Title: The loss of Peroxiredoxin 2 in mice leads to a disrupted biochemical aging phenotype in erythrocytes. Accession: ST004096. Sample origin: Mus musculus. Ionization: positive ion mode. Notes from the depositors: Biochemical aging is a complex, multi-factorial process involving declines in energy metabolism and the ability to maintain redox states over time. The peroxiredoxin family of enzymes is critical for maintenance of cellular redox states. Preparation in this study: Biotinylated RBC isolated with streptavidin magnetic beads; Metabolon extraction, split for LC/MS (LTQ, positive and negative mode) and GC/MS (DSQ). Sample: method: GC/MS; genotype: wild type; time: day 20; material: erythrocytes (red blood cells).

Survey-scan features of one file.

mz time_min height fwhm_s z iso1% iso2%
131.0 3.37 5.2e5 1 - - -
58.1 3.39 8.9e6 1 - - -
101.1 3.39 7.5e6 1 - - -
86.1 3.39 3.4e6 1 1 7 -
56.1 3.39 9.9e5 2 - - -
73.0 3.40 3.1e7 2 - - -
70.1 3.40 2.3e7 1 1 7 15
144.1 3.40 1.4e7 1 1 12 4
159.1 3.40 9.6e6 1 1 12 4
75.0 3.40 7.5e6 2 1 9 -
116.1 3.40 5.5e6 1 1 12 4
102.1 3.40 4.9e6 1 1 12 4
74.1 3.40 4.4e6 2 - - -
158.1 3.40 3.2e6 1 - - -
69.1 3.40 2.6e6 2 - - -
59.1 3.40 2.0e6 2 - - -
100.1 3.40 1.4e6 2 - - -
68.1 3.40 9.0e5 1 - - -
142.0 3.40 7.0e5 2 - - -
131.1 3.40 7.0e5 1 - - -
115.1 3.40 6.3e5 1 - - -
61.1 3.40 5.9e5 1 1 12 -
55.1 3.40 5.7e5 2 - - -
57.1 3.40 5.4e5 2 - - -
157.2 3.40 5.3e5 2 - - -
60.1 3.40 4.8e5 2 - - -
64.6 3.40 4.1e5 2 - - -
54.1 3.40 3.7e5 2 - - -
85.3 3.40 3.0e5 3 - - -
142.3 3.41 5.9e5 2 - - -
146.5 3.43 2.8e5 3 - - -
158.2 3.44 7.3e5 1 - - -
59.1 3.44 6.6e5 1 - - -
130.1 3.44 4.5e6 1 1 13 5
129.4 3.44 8.9e5 2 - - -
173.1 3.49 1.2e6 1 - - -
99.2 3.49 6.9e5 2 - - -
174.1 3.49 2.8e7 1 1 15 7
100.0 3.49 2.1e7 1 1 10 4
73.0 3.49 1.9e7 1 1 9 -
